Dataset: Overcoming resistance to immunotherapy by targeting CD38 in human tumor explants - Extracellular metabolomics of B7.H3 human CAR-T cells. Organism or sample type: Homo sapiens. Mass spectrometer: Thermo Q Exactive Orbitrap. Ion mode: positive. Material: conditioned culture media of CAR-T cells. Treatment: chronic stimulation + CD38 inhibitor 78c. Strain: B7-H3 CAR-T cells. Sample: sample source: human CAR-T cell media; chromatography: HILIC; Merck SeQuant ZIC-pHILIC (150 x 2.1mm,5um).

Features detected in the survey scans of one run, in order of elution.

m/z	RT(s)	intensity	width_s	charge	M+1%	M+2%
85.076	14	2.7e6	5	-	-	-
103.087	14	1.2e6	5	-	-	-
126.103	14	5.8e5	5	-	-	-
85.076	25	1.5e6	5	-	-	-
103.087	25	6.5e5	5	-	-	-
125.082	41	1.3e6	23	-	-	-
137.082	41	1.2e6	8	-	-	-
178.109	41	3.4e5	18	-	-	-
85.076	42	1.7e6	5	-	-	-
103.087	42	6.4e5	6	-	-	-
117.066	42	4.0e5	8	-	-	-
73.076	43	3.3e6	8	-	-	-
98.071	43	2.2e6	8	-	-	-
188.093	48	4.5e5	91	-	-	-
98.071	50	3.6e6	6	-	-	-
101.071	50	1.6e6	5	-	-	-
97.076	50	1.1e6	7	-	-	-
145.097	50	9.5e5	6	-	-	-
170.093	50	7.8e5	8	-	-	-
193.109	50	7.5e5	10	-	-	-
155.093	50	6.0e5	10	-	-	-
220.120	50	5.6e5	10	-	-	-
141.077	50	5.2e5	8	-	-	-
169.109	50	5.1e5	10	-	-	-
194.104	50	4.6e5	10	-	-	-
102.066	50	3.7e5	7	-	-	-
232.120	50	3.7e5	10	-	-	-
217.120	50	3.7e5	8	-	-	-
208.120	50	3.7e5	8	-	-	-
98.071	59	2.3e6	6	-	-	-
117.066	59	5.2e5	6	-	-	-
142.061	59	3.9e5	7	-	-	-
123.067	60	6.3e5	31	-	-	-
85.076	60	6.2e5	8	-	-	-
211.181	79	4.8e5	78	-	-	-
144.982	84	5.3e5	107	-	-	-
103.087	89	1.8e6	5	-	-	-
126.103	89	6.3e5	8	-	-	-
194.118	89	5.4e5	78	-	-	-
934.642	96	1.5e6	11	1	62	23
72.703	96	3.9e5	9	-	-	-
637.306	97	2.9e6	10	1	32	7
680.481	97	2.9e6	12	1	50	12
663.455	97	2.8e6	12	1	46	11
85.076	97	2.5e6	5	-	-	-
98.071	97	2.3e6	7	-	-	-
621.311	97	2.2e6	10	1	37	11
531.275	97	1.9e6	12	1	33	7
548.302	97	1.8e6	10	1	33	8
101.071	97	1.3e6	7	-	-	-
119.085	97	1.3e6	5	-	-	-
684.203	97	1.1e6	13	-	-	-
103.087	97	9.4e5	5	-	-	-
554.177	97	7.6e5	13	1	47	29
801.554	97	7.2e5	10	1	55	-
702.214	97	7.0e5	12	-	-	-
145.097	97	6.6e5	7	-	-	-
155.093	97	5.9e5	8	-	-	-
686.202	97	5.4e5	13	1	42	-
776.233	97	5.1e5	14	1	76	62
217.120	97	4.5e5	7	-	-	-
220.120	97	4.3e5	7	-	-	-
117.066	97	4.1e5	21	-	-	-
208.120	97	3.9e5	5	-	-	-
194.104	97	3.8e5	8	-	-	-
209.104	97	3.6e5	5	-	-	-
417.160	97	3.4e5	12	-	-	-
197.104	97	3.3e5	5	-	-	-
703.215	98	5.6e5	10	1	56	25
463.131	98	4.4e5	9	-	-	-
850.251	98	4.0e5	14	1	66	58
504.325	98	3.4e5	12	-	-	-
486.347	99	1.6e6	14	1	28	-
834.602	99	1.0e6	13	1	54	-
371.102	99	9.6e5	13	1	31	17
758.222	99	7.8e5	15	-	-	-
566.304	99	6.8e5	14	1	28	-
782.570	99	6.7e5	13	1	64	-
610.185	99	5.6e5	13	1	64	62
420.332	99	4.6e5	12	-	-	-
190.072	99	3.9e5	15	-	-	-
628.183	100	2.7e6	12	1	34	17
760.585	100	1.9e6	13	1	37	12
808.586	100	1.7e6	13	1	51	-
786.601	100	1.7e6	13	1	55	-
810.601	100	1.3e6	13	1	49	-
389.112	100	1.0e6	13	1	28	16
758.570	100	1.0e6	13	1	46	-
297.083	100	1.0e6	14	-	-	-
223.064	100	1.0e6	16	-	-	-
369.352	100	9.1e5	15	1	34	106
806.571	100	8.6e5	13	1	50	-
685.204	100	7.6e5	14	-	-	-
399.251	100	7.3e5	12	-	-	-
784.585	100	7.2e5	13	1	49	-
832.587	100	6.7e5	13	1	46	-
836.616	100	6.7e5	12	1	47	-
759.223	100	6.3e5	14	-	-	-
388.379	100	5.0e5	13	-	-	-
760.221	100	4.9e5	14	1	40	-
584.243	100	4.8e5	13	1	38	-
703.575	101	1.1e6	15	1	45	13
714.606	101	1.1e6	8	1	39	-
422.348	101	8.4e5	14	1	26	-
701.560	101	6.0e5	14	1	44	-
313.274	101	4.5e5	13	-	-	-
452.285	101	3.9e5	14	-	-	-
798.533	101	3.8e5	10	-	-	-
686.574	103	9.4e5	9	1	45	-
387.311	103	6.9e5	14	1	22	-
487.281	103	6.8e5	14	-	-	-
732.554	103	4.5e5	15	1	36	-
450.380	103	3.7e5	12	-	-	-
343.154	104	1.4e6	16	1	22	-
327.232	104	1.1e6	14	1	24	-
390.322	104	4.8e5	14	-	-	-
811.669	104	4.2e5	16	-	-	-
373.295	104	4.1e5	15	-	-	-
343.132	104	3.6e5	12	-	-	-
376.260	105	3.6e6	16	1	22	-
327.253	105	3.1e6	15	1	18	12
387.193	105	2.5e6	15	-	-	-
460.270	105	2.1e6	15	-	-	-
275.113	105	1.5e6	12	1	13	-
362.290	105	1.2e6	15	1	28	-
397.201	105	1.2e6	16	1	31	-
345.264	105	9.9e5	13	1	19	-
295.118	105	9.6e5	18	-	-	-
355.285	105	7.9e5	14	-	-	-
459.238	105	7.9e5	14	-	-	-
770.502	105	7.9e5	12	1	37	-
383.219	105	7.6e5	14	-	-	-
107.086	105	6.4e5	15	-	-	-
357.147	105	5.7e5	13	-	-	-
427.304	105	5.2e5	18	1	30	-
164.079	105	5.2e5	17	-	-	-
502.281	105	5.0e5	15	-	-	-
369.264	105	3.8e5	14	-	-	-
404.219	105	3.7e5	14	-	-	-
136.084	105	3.5e5	14	-	-	-
474.270	105	3.4e5	13	-	-	-
535.217	106	9.0e5	15	-	-	-
360.181	106	8.4e5	15	1	21	-
457.239	106	6.4e5	14	-	-	-
345.242	106	4.9e5	15	-	-	-
743.279	106	3.7e5	14	1	55	-
105.070	106	3.3e5	13	-	-	-
271.227	107	5.3e5	12	-	-	-
135.081	108	2.8e6	16	-	-	-
458.235	108	2.2e6	16	-	-	-
105.034	108	2.0e6	14	-	-	-
441.208	108	1.9e6	16	1	33	-
98.071	108	1.7e6	6	-	-	-
484.191	108	1.6e6	10	1	24	-
329.005	108	1.2e6	13	-	-	-
327.008	108	1.1e6	13	-	-	-
537.216	108	1.1e6	16	-	-	-
243.183	108	9.7e5	14	-	-	-
101.071	108	9.4e5	8	-	-	-
367.246	108	9.0e5	13	-	-	-
282.142	108	8.5e5	15	-	-	-
378.264	108	8.5e5	14	-	-	-
519.186	108	7.7e5	14	1	32	-
325.216	108	7.5e5	10	-	-	-
303.232	108	7.1e5	12	-	-	-
353.079	108	6.9e5	12	-	-	-
415.241	108	6.8e5	14	-	-	-
440.213	108	6.2e5	14	-	-	-
418.221	108	5.8e5	15	-	-	-
321.242	108	5.5e5	13	-	-	-
442.338	108	5.4e5	14	-	-	-
361.237	108	5.3e5	12	-	-	-
461.273	108	5.1e5	15	-	-	-
388.197	108	5.0e5	14	-	-	-
171.138	108	4.9e5	12	-	-	-
354.264	108	4.8e5	12	-	-	-
385.235	108	4.1e5	10	-	-	-
596.365	108	4.1e5	8	-	-	-
267.196	108	3.9e5	12	-	-	-
330.264	108	3.5e5	14	-	-	-
357.116	108	3.4e5	10	-	-	-
453.168	110	1.7e6	15	1	28	-
85.076	110	1.5e6	7	-	-	-
343.227	110	1.0e6	14	-	-	-
473.265	110	9.0e5	16	-	-	-
518.276	110	8.2e5	14	1	35	-
319.227	110	7.8e5	14	-	-	-
301.216	110	7.2e5	14	-	-	-
359.221	110	7.2e5	13	1	34	-
380.279	110	4.6e5	15	-	-	-
415.235	110	4.6e5	13	-	-	-
279.232	110	4.4e5	12	-	-	-
331.003	110	4.4e5	12	-	-	-
277.216	110	4.1e5	10	-	-	-
341.211	110	4.0e5	12	-	-	-
396.202	110	3.8e5	9	-	-	-
359.165	110	3.7e5	10	-	-	-
133.065	110	3.6e5	15	-	-	-
383.095	110	3.6e5	7	-	-	-
220.170	110	3.5e5	10	-	-	-
106.014	111	3.1e6	9	-	-	-
162.076	111	2.5e6	10	-	-	-
297.243	111	7.4e5	12	-	-	-
147.040	111	4.6e5	7	-	-	-
159.065	111	4.3e5	13	-	-	-
316.212	112	1.7e6	10	-	-	-
384.296	112	1.1e6	9	1	23	-
238.180	112	1.0e6	8	-	-	-
269.211	112	7.1e5	10	-	-	-
240.121	112	5.2e5	9	-	-	-
101.060	112	4.9e5	7	-	-	-
261.110	112	4.6e5	6	-	-	-
290.171	112	4.5e5	8	-	-	-
320.170	112	4.4e5	8	-	-	-
401.262	112	4.3e5	9	-	-	-
288.171	112	4.2e5	8	-	-	-
293.197	112	4.1e5	8	-	-	-
697.441	112	3.6e5	6	-	-	-
355.064	112	3.6e5	5	-	-	-
149.065	112	3.4e5	15	-	-	-
309.227	113	2.4e6	8	1	17	-
192.139	113	1.4e6	7	-	-	-
104.107	113	1.2e6	18	-	-	-
239.128	113	1.1e6	8	-	-	-
296.132	113	1.0e6	6	1	29	-
295.227	113	1.0e6	24	-	-	-
606.344	113	8.9e5	12	-	-	-
351.180	113	7.8e5	7	-	-	-
326.254	113	6.1e5	6	-	-	-
276.196	113	5.9e5	12	-	-	-
337.237	113	5.9e5	12	-	-	-
235.154	113	5.9e5	8	-	-	-
379.249	113	5.6e5	12	-	-	-
280.137	113	5.3e5	8	-	-	-
396.274	113	5.0e5	8	-	-	-
269.139	113	4.6e5	6	-	-	-
524.372	113	4.3e5	13	-	-	-
357.205	113	4.2e5	9	-	-	-
221.138	113	4.2e5	5	-	-	-
167.107	113	4.1e5	6	-	-	-
123.081	113	4.0e5	8	-	-	-
423.275	113	3.6e5	12	-	-	-
309.204	113	3.6e5	8	-	-	-
251.200	113	3.6e5	10	-	-	-
285.206	113	3.5e5	7	-	-	-
185.117	113	3.4e5	6	-	-	-
652.412	114	1.7e6	17	1	27	-
353.230	114	1.4e6	11	-	-	-
313.237	114	9.5e5	8	-	-	-
279.134	114	7.9e5	7	-	-	-
390.071	114	7.6e5	7	-	-	-
163.133	114	7.0e5	7	-	-	-
377.231	114	5.7e5	7	-	-	-
86.097	114	4.6e5	21	-	-	-
331.248	115	1.3e6	7	-	-	-
349.122	115	1.0e6	8	-	-	-
113.060	115	9.4e5	8	-	-	-
609.389	115	6.8e5	11	-	-	-
335.221	115	6.1e5	21	-	-	-
643.225	115	4.8e5	5	-	-	-
219.123	115	3.4e5	5	-	-	-
251.185	116	3.4e6	10	-	-	-
564.359	116	2.5e6	14	-	-	-
517.332	118	2.6e6	11	1	33	-
500.305	118	1.3e6	10	-	-	-
439.173	118	1.1e6	17	-	-	-
696.438	118	1.1e6	17	-	-	-
137.082	118	1.0e6	8	-	-	-
521.337	118	9.7e5	10	-	-	-
482.294	118	9.1e5	13	-	-	-
380.164	119	3.3e6	18	-	-	-
198.053	119	2.8e6	8	-	-	-
464.283	119	1.8e6	13	-	-	-
159.092	119	5.5e5	10	-	-	-
494.142	120	3.5e6	8	1	25	-
76.798	120	2.4e6	8	-	-	-
608.386	120	2.4e6	13	-	-	-
100.021	120	1.4e6	8	-	-	-
313.098	120	1.1e6	10	-	-	-
210.149	120	1.1e6	13	-	-	-
291.116	120	1.0e6	8	-	-	-
76.909	120	8.5e5	8	-	-	-
130.065	120	8.2e5	10	-	-	-
70.065	120	6.7e5	11	-	-	-
669.205	121	3.3e6	8	1	50	-
177.068	121	2.5e6	10	-	-	-
161.040	121	2.3e6	11	-	-	-
83.775	121	2.0e6	10	-	-	-
510.170	121	1.6e6	8	-	-	-
87.026	121	1.5e6	10	-	-	-
76.797	121	1.2e6	10	-	-	-
182.025	121	1.2e6	10	-	-	-
707.160	121	1.0e6	6	-	-	-
115.037	121	9.6e5	7	-	-	-
713.169	121	7.7e5	9	-	-	-
91.735	121	6.9e5	10	-	-	-
76.908	121	5.6e5	7	-	-	-
143.064	121	4.5e5	11	-	-	-
686.231	122	3.4e6	9	1	50	-
91.053	122	2.6e6	13	-	-	-
393.160	122	2.1e6	8	-	-	-
217.064	122	2.1e6	9	-	-	-
120.081	122	2.0e6	9	-	-	-
505.212	122	1.7e6	10	-	-	-
302.114	122	1.5e6	15	-	-	-
565.363	122	1.1e6	13	-	-	-
437.236	122	8.6e5	6	-	-	-
128.053	123	2.9e6	9	-	-	-
159.990	123	1.8e6	9	-	-	-
379.070	123	1.6e6	17	-	-	-
393.210	124	1.1e6	7	-	-	-
307.166	124	6.0e5	8	-	-	-
289.100	124	4.8e5	6	-	-	-
174.059	126	2.8e6	9	-	-	-
353.048	126	2.8e6	9	1	25	-
432.311	126	2.3e6	11	1	27	-
665.208	126	1.7e6	8	-	-	-
263.121	126	1.6e6	9	-	-	-
244.191	126	1.5e6	6	-	-	-
371.228	126	1.4e6	7	-	-	-
349.258	126	6.5e5	7	-	-	-
252.098	126	4.1e5	7	-	-	-
450.322	127	2.4e6	10	1	34	-
347.083	127	2.3e6	8	-	-	-
226.180	127	2.1e6	8	-	-	-
414.301	127	1.5e6	14	1	30	-
349.183	127	1.1e6	5	-	-	-
375.098	127	1.0e6	18	-	-	-
617.247	127	9.9e5	6	-	-	-
177.102	127	8.1e5	13	-	-	-
467.349	127	6.6e5	7	-	-	-
366.148	127	5.9e5	5	-	-	-
193.061	127	5.7e5	7	-	-	-
245.103	127	4.5e5	15	-	-	-
193.144	128	3.5e6	7	-	-	-
327.202	128	3.2e6	7	-	-	-
151.050	128	1.8e6	7	-	-	-
329.093	128	1.6e6	14	-	-	-
533.326	128	1.5e6	8	-	-	-
280.166	128	1.2e6	11	-	-	-
136.076	128	1.1e6	63	-	-	-
199.097	128	1.1e6	8	-	-	-
231.149	128	8.5e5	18	-	-	-
117.091	128	8.5e5	6	-	-	-
151.123	128	7.8e5	5	-	-	-
293.113	128	7.7e5	6	-	-	-
212.128	128	7.3e5	9	-	-	-
578.339	128	5.6e5	6	-	-	-
263.139	128	4.8e5	9	-	-	-
210.170	128	4.7e5	6	-	-	-
223.144	128	3.6e5	5	-	-	-
183.102	128	3.3e5	5	-	-	-
251.176	129	2.7e6	9	1	17	-
85.076	129	2.3e6	8	-	-	-
253.144	129	2.3e6	7	-	-	-
156.139	129	2.2e6	8	-	-	-
232.108	129	1.3e6	9	-	-	-
135.102	129	1.3e6	6	-	-	-
250.155	129	1.2e6	7	-	-	-
187.144	129	1.1e6	14	-	-	-
230.092	129	1.0e6	6	-	-	-
347.104	129	8.9e5	13	-	-	-
316.248	129	8.8e5	8	-	-	-
449.136	129	8.8e5	5	-	-	-
266.150	129	6.9e5	11	-	-	-
368.095	129	6.5e5	5	-	-	-
253.165	129	6.5e5	5	-	-	-
109.101	129	6.0e5	60	-	-	-
168.139	129	5.7e5	91	-	-	-
190.098	130	2.2e6	9	-	-	-
508.176	130	2.1e6	7	1	24	-
321.091	130	1.6e6	7	-	-	-
212.101	130	1.6e6	6	-	-	-
233.124	130	1.1e6	8	-	-	-
225.123	130	1.1e6	8	-	-	-
534.312	130	1.1e6	6	-	-	-
125.082	130	9.7e5	9	-	-	-
212.165	130	8.5e5	7	-	-	-
231.124	130	7.9e5	10	-	-	-
226.071	130	7.1e5	7	-	-	-
339.155	130	6.9e5	7	-	-	-
330.145	130	6.6e5	8	-	-	-
278.114	130	6.4e5	13	-	-	-
282.091	130	5.8e5	6	-	-	-
510.320	130	5.2e5	6	-	-	-
209.092	130	5.1e5	83	-	-	-
373.083	130	5.1e5	5	-	-	-
152.107	130	5.0e5	15	-	-	-
275.139	130	4.8e5	21	-	-	-
260.113	130	4.8e5	6	-	-	-
193.134	130	4.7e5	9	-	-	-
271.117	130	4.6e5	6	-	-	-
267.159	130	4.5e5	6	-	-	-
235.054	130	4.2e5	8	-	-	-
222.124	130	4.0e5	16	-	-	-
202.119	130	3.5e5	6	-	-	-
195.113	130	3.5e5	52	-	-	-
466.201	131	3.2e6	6	1	24	-
137.082	131	3.0e6	6	-	-	-
140.082	131	2.8e6	6	-	-	-
